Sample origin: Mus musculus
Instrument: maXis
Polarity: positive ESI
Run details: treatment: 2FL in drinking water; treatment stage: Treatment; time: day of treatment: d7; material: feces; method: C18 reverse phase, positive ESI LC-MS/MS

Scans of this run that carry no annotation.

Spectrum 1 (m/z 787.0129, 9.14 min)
w, 0-4%: 117.0894,157.1188,175.1295,389.2150,447.2845,545.3632,621.3801,679.4272,742.1304,742.8013,757.5093,758.0172,785.5094. vs, 50-100%: 787.0132.

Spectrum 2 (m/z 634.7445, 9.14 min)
m, 4-15%: 115.0756,389.2518,447.2859,614.7269,619.3922,631.8915,632.0542,632.1417,632.3870,632.6417,632.7225,633.0487,633.1390. vs, 50-100%: 634.7402.

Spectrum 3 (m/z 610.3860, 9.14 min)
m, 4-15%: 197.1109,268.8369,331.2005,333.1512,373.2370,389.2450,417.7644,429.2722,447.2894,453.2839,591.0367. s, 15-50%: 377.1234,503.2124. vs, 50-100%: 610.3828.

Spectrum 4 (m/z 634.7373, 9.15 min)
w, 0-4%: 349.2328,380.2403,563.3469,632.6473. m, 4-15%: 115.0717,117.0903,133.0837,328.2038,447.2775,505.3209,631.8925,632.1389,632.3890. vs, 50-100%: 634.7356.

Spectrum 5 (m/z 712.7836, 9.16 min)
w, 0-4%: 99.0782,144.0730,205.1389,221.1291,389.2289,439.2591,462.7629,469.2872,493.2983,653.7672. m, 4-15%: 133.0853,581.3361,658.0931. vs, 50-100%: 712.7833.

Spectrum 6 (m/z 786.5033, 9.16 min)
w, 0-4%: 99.0771,177.1158,186.1157,205.1407,231.1583,303.1710,447.2409,505.3196,621.3571,651.3983,757.9994. m, 4-15%: 117.0908,757.5028. vs, 50-100%: 786.5031.

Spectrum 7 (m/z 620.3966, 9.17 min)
m, 4-15%: 117.0871,125.9923,331.9420,393.9537,447.2823,455.9798,475.9785,477.9814,558.0071,617.3679,617.7160,618.0423. s, 15-50%: 539.9910. vs, 50-100%: 620.3962.

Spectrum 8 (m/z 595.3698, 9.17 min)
m, 4-15%: 117.0887,133.0822,313.2034,347.1975,371.2379,377.2131,387.7273,389.2439,445.2651,475.2886,521.2771,576.3708,579.3145. vs, 50-100%: 595.3697.

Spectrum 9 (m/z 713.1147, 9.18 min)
w, 0-4%: 99.0738,117.0866,144.0724,175.1264,177.1098,331.2000,373.2166,476.2730,607.3806,666.0585. m, 4-15%: 542.8243,653.7614,711.4033. vs, 50-100%: 713.1115.

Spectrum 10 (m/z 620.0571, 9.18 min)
w, 0-4%: 483.2878. m, 4-15%: 101.0949,289.9391,313.1917,349.1706,393.9590,413.9633,415.9592,447.2809,455.9754,477.9734,558.0005. s, 15-50%: 539.9904. vs, 50-100%: 620.0554.

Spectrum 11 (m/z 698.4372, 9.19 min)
w, 0-4%: 133.0800,396.2282,439.7613,445.7570,449.2589,454.2602,490.2923,541.3282,638.7532,665.4442,696.0731,696.4046. m, 4-15%: 374.2065. vs, 50-100%: 698.4345.

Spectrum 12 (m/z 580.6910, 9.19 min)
m, 4-15%: 115.0708,117.0872,301.1267,366.2124,371.2277,389.2367,419.2100,420.2218,437.7820,447.2765,551.3493,561.3543,577.1137. vs, 50-100%: 580.6879.

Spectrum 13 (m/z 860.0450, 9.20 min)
w, 0-4%: 99.0775,108.0855,117.0881,137.0988,233.1660,563.3497,564.3660,690.4423,805.8173,806.1712,831.0557. m, 4-15%: 157.1156,830.5485. vs, 50-100%: 860.0446.

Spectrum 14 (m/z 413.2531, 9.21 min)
s, 15-50%: 104.9913,107.0833,109.0999,119.0826,121.0929,170.9998,189.0069,245.0134,309.6723,343.2249,410.4574,411.4676. vs, 50-100%: 301.1320,413.2539.

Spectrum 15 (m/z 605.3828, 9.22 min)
w, 0-4%: 351.2074,377.1194,377.2043,389.2377,461.2754,501.1760,537.2939,548.3376,571.3445. m, 4-15%: 371.2224,432.2515,447.2812,603.3941. vs, 50-100%: 605.3812.

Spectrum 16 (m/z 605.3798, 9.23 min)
w, 0-4%: 115.0703,117.0859,177.1076,319.1669,505.3109,548.3497,602.6988. m, 4-15%: 87.0425,371.2227,389.2369,447.2764,551.3201,603.3898. vs, 50-100%: 605.3784.

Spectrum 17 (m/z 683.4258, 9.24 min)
w, 0-4%: 87.0411,115.0755,389.2364,411.7114,419.2428,432.2516,549.3345,621.3937,623.3752,628.7465,629.0685,680.7375,681.4113. vs, 50-100%: 683.4243.

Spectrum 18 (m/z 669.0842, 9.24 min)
w, 0-4%: 99.0791,133.0786,175.1261,389.2381,417.2410,418.7136,650.3932,651.4025,666.0819,667.0615. m, 4-15%: 447.2675,666.7311,667.3955. vs, 50-100%: 669.0845.

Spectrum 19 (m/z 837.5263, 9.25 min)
w, 0-4%: 99.0799,117.0865,157.0940,179.0901,186.1182,226.9408,389.2341,447.2783,563.3674,791.1550,791.5099,829.9721. m, 4-15%: 791.8114. vs, 50-100%: 837.5273.

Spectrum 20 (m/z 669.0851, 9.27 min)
w, 0-4%: 99.0808,115.0747,117.0822,157.1201,177.1045,389.2361,440.2491,463.2725,476.2714,519.2979,548.3245,667.3794. m, 4-15%: 666.3990. vs, 50-100%: 669.0850.

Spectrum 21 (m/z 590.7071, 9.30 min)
w, 0-4%: 546.7382. m, 4-15%: 87.0411,117.0859,275.1401,333.1809,366.2035,389.2407,439.2753,447.2804,448.2793,587.8604,588.1124,588.3456. vs, 50-100%: 590.7047.

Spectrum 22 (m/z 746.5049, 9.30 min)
s, 15-50%: 186.1179,331.1958,371.2270,390.2440,679.4421,680.4414,737.4826. vs, 50-100%: 117.0875,175.1273,389.2412,447.2808,505.3194,563.3578,621.3986.

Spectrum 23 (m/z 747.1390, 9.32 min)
m, 4-15%: 117.0889,175.1277,233.1693,313.1919,389.2404,447.2828,505.3213,506.3304,563.3652,621.4063,622.4067,679.4412,737.4854. vs, 50-100%: 747.1386.

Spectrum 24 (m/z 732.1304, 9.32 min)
w, 0-4%: 115.0717,166.0833,177.1080,402.7367,410.2397,410.7443,469.2726,476.2904,673.0934,673.4431,678.0992,728.9734. m, 4-15%: 728.4779. vs, 50-100%: 732.1285.

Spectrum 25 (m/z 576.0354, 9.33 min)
m, 4-15%: 108.0854,117.0898,275.1353,374.2260,380.7442,387.2224,389.2414,405.2324,417.2521,445.2631,447.2814,455.8195,507.2883. vs, 50-100%: 576.0355.

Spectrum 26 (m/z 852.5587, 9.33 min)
w, 0-4%: 103.0377,155.1112,157.1166,223.1339,313.1983,347.1951,447.2845,505.3215,521.3164,563.3632,665.3796,738.4759,793.4852. vs, 50-100%: 852.5596.

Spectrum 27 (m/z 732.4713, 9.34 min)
w, 0-4%: 87.0435,117.0900,151.0785,210.1083,391.2304,418.2389,432.2574,534.8066,673.1281,674.1098,684.1049,712.7944,729.4819. vs, 50-100%: 732.4720.

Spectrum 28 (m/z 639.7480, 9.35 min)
w, 0-4%: 115.0748,117.0905,177.1138,363.1909,367.2072,389.2417,403.2531,421.2344,447.2833,511.3115,523.2980,634.8190,636.7264. vs, 50-100%: 639.7468.

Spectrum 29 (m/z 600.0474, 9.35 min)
m, 4-15%: 117.0892,144.0756,158.9594,175.1262,366.2241,371.2357,389.2457,395.7252,419.2164,447.2831,482.2963,576.0471,581.3816. vs, 50-100%: 600.0452.

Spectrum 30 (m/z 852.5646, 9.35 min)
w, 0-4%: 191.1256,215.1617,329.1880,375.1889,447.2954,448.2870,563.3661,607.3612,607.4117,621.4080,723.4310,737.5124. m, 4-15%: 177.1115. vs, 50-100%: 852.5655.

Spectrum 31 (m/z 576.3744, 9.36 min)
m, 4-15%: 99.0798,117.0878,175.1301,273.1034,313.1979,317.1483,342.2146,389.2523,402.2291,431.2552,433.2430,447.2830,545.3491. vs, 50-100%: 576.3723.

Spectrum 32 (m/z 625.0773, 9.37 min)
w, 0-4%: 108.0828,393.9680,421.2410,479.2772,541.0024. m, 4-15%: 117.0907,175.1309,389.2435,540.0020,558.0110,623.3707. s, 15-50%: 622.0233,623.0265. vs, 50-100%: 625.0752.

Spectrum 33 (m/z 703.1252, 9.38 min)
w, 0-4%: 115.0740,133.0840,226.9553,305.1557,361.2148,432.2642,435.2527,454.2729,475.3009,593.3773,654.4272,700.0899,700.4445. vs, 50-100%: 703.1229.

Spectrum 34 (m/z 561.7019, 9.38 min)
m, 4-15%: 101.0570,175.1325,214.1175,255.0503,331.1941,359.8756,389.2435,447.2869,494.9753,499.7857,506.3378,559.3787. s, 15-50%: 184.8877. vs, 50-100%: 561.7025.

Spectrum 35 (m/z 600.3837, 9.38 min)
m, 4-15%: 99.0819,117.0901,133.0836,184.8819,255.1505,316.1838,344.2082,349.1707,381.7238,389.2517,449.2628,581.0544. s, 15-50%: 166.0934. vs, 50-100%: 600.3829.

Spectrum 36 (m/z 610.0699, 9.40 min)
w, 0-4%: 389.2446. m, 4-15%: 108.0895,133.0839,233.1746,313.1972,347.2045,377.1212,377.2127,405.2365,447.2894,468.7861,503.2131,505.3360. vs, 50-100%: 610.0673.

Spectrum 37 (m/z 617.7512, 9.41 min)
s, 15-50%: 319.1703,445.2748,614.7197,615.3998. vs, 50-100%: 117.0914,331.2057,365.2175,371.2365,389.2487,390.2476,403.2466,447.2865,615.0677,615.7269.

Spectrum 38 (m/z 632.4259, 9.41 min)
vs, 50-100%: 329.1854,351.2199,367.2119,425.7590,447.2917,454.2801,455.2818,512.3186,541.3400,610.0667,610.3989,611.7406,621.4163,629.4051.

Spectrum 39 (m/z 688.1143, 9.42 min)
w, 0-4%: 305.1498,410.2473,432.2662,465.2672,505.3275,512.8203,639.4021,639.7512,651.4177,671.9277,686.4282. m, 4-15%: 685.4297,685.7655. vs, 50-100%: 688.1152.

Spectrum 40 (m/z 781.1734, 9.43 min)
w, 0-4%: 175.1301,505.3226,679.4506,726.8000,727.1149,737.4996,739.4680. m, 4-15%: 117.0884,133.0836,233.1733,447.2835,563.3676,621.4064. vs, 50-100%: 781.1732.

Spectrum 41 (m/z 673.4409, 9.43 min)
w, 0-4%: 115.0754,117.0914,157.1202,177.1133,305.1537,373.2290,395.7474,625.0731,625.4062,671.9312. m, 4-15%: 446.7830,670.7534,671.4094. vs, 50-100%: 673.4381.

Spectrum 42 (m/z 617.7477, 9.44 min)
s, 15-50%: 175.1288,319.1706,345.2035,371.2456,380.2468,505.3332,539.9999. vs, 50-100%: 117.0907,389.2440,432.2633,447.2903,461.7849,614.7220,615.0556.

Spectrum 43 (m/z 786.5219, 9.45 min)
w, 0-4%: 117.0880,233.1665,314.1954,331.2036,389.2424,447.2827,505.3225,563.3619,621.4075,679.4453,737.4857,766.4831,766.8309. vs, 50-100%: 786.5225.

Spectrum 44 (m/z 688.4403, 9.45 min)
w, 0-4%: 157.1196,177.1065,313.1885,389.2418,391.2245,440.2538,447.2836,454.2713,563.3656,634.4009,639.3964,665.4291,685.4122. vs, 50-100%: 688.4391.

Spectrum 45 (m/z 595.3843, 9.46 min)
w, 0-4%: 133.0816,179.1136,333.1774,347.1958,359.2111,389.2425,392.2190,505.3207,561.3334,592.1176. m, 4-15%: 117.0889,447.2812,563.3657. vs, 50-100%: 595.3823.

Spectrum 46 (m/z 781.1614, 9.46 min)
m, 4-15%: 115.0710,117.0897,157.1187,186.1191,389.2424,445.2629,447.2805,505.3205,563.3628,621.4001,679.4454,727.1146,737.4811. vs, 50-100%: 781.1618.

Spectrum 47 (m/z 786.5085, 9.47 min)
w, 0-4%: 117.0866,175.1243,186.1159,389.2344,447.2736,505.3162,563.3539,621.3992,679.4402,737.4688,766.1393,766.4724,766.8062. vs, 50-100%: 786.5090.

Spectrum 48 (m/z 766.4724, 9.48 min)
w, 0-4%: 108.0809,137.1003,175.1267,177.1038,360.1938,455.2506,712.1090,712.4336,719.7554. m, 4-15%: 115.0725,117.0878,491.2885,763.4565. vs, 50-100%: 766.4736.

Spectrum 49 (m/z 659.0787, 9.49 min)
w, 0-4%: 115.0709,117.0875,175.1277,255.1472,349.1612,361.2057,391.2114,425.2326,439.2527,579.3478,656.0427,656.3897,657.0600. vs, 50-100%: 659.0769.

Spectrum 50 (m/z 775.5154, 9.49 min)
s, 15-50%: 233.1650,313.1836,331.1959,679.4345,737.4741,751.4702. vs, 50-100%: 117.0859,175.1254,389.2365,447.2736,505.3156,563.3531,621.3943,751.7945.

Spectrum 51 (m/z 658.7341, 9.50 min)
w, 0-4%: 103.0337,117.0845,133.0776,157.1154,299.1706,433.2527,505.3046,535.3069,549.3332,563.3486,637.3743,656.0480,656.3845. vs, 50-100%: 658.7347.

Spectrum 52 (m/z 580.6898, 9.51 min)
w, 0-4%: 99.0767,108.0785,343.1900,366.2121,395.2344,396.2217,419.2334,447.2701,448.2639,453.2660,482.2861. m, 4-15%: 117.0847,389.2232. vs, 50-100%: 580.6880.

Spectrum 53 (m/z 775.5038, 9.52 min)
s, 15-50%: 175.1239,313.1792,563.3434,679.4233,737.4619,751.7866,752.1194,752.4518. vs, 50-100%: 117.0847,389.2284,447.2685,505.3038,621.3842,751.4572.

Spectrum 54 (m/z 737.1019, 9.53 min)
w, 0-4%: 89.0540,99.0741,115.0677,117.0831,388.2176,396.2162,410.7228,425.2288,463.2457,483.7849,563.3311,683.0677,688.7405. vs, 50-100%: 737.1016.

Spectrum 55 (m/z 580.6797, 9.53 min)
w, 0-4%: 157.1108,313.1786,351.1992,366.2080,389.2199,419.2343,424.2410,467.2797,477.2667,545.3273. m, 4-15%: 117.0821,505.3013,563.3329. vs, 50-100%: 580.6799.

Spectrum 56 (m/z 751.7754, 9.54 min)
w, 0-4%: 115.0692,188.0909,388.2177,465.2259,477.2581,505.2883,692.7349,704.7273,708.6624,723.4327,749.4467. m, 4-15%: 579.3295,707.4193. vs, 50-100%: 751.7739.

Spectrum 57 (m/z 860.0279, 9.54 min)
w, 0-4%: 206.1268,259.1485,389.2206,419.2317,505.2952,593.3400,651.3959,709.4160,809.4654,815.1385,815.8224,856.5107,858.5126. vs, 50-100%: 860.0274.

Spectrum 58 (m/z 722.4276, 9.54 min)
w, 0-4%: 133.0757,151.0719,177.1004,377.1901,381.2003,403.2247,439.2419,461.2541,463.2582,483.2655,668.0493,674.0689,719.7369. vs, 50-100%: 722.4280.

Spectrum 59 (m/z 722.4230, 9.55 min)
w, 0-4%: 99.0727,117.0829,133.0758,363.1685,388.2084,505.3098,556.3193,653.3568,668.3996,673.3939,709.4226,719.4025,719.8997. vs, 50-100%: 722.4221.

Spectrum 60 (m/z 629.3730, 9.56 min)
w, 0-4%: 117.0820,313.1736,371.2186,380.2157,477.2620,505.2888. m, 4-15%: 331.1804,391.1993,447.2597,563.3279,627.0175,627.3468,627.8516. vs, 50-100%: 629.3694.
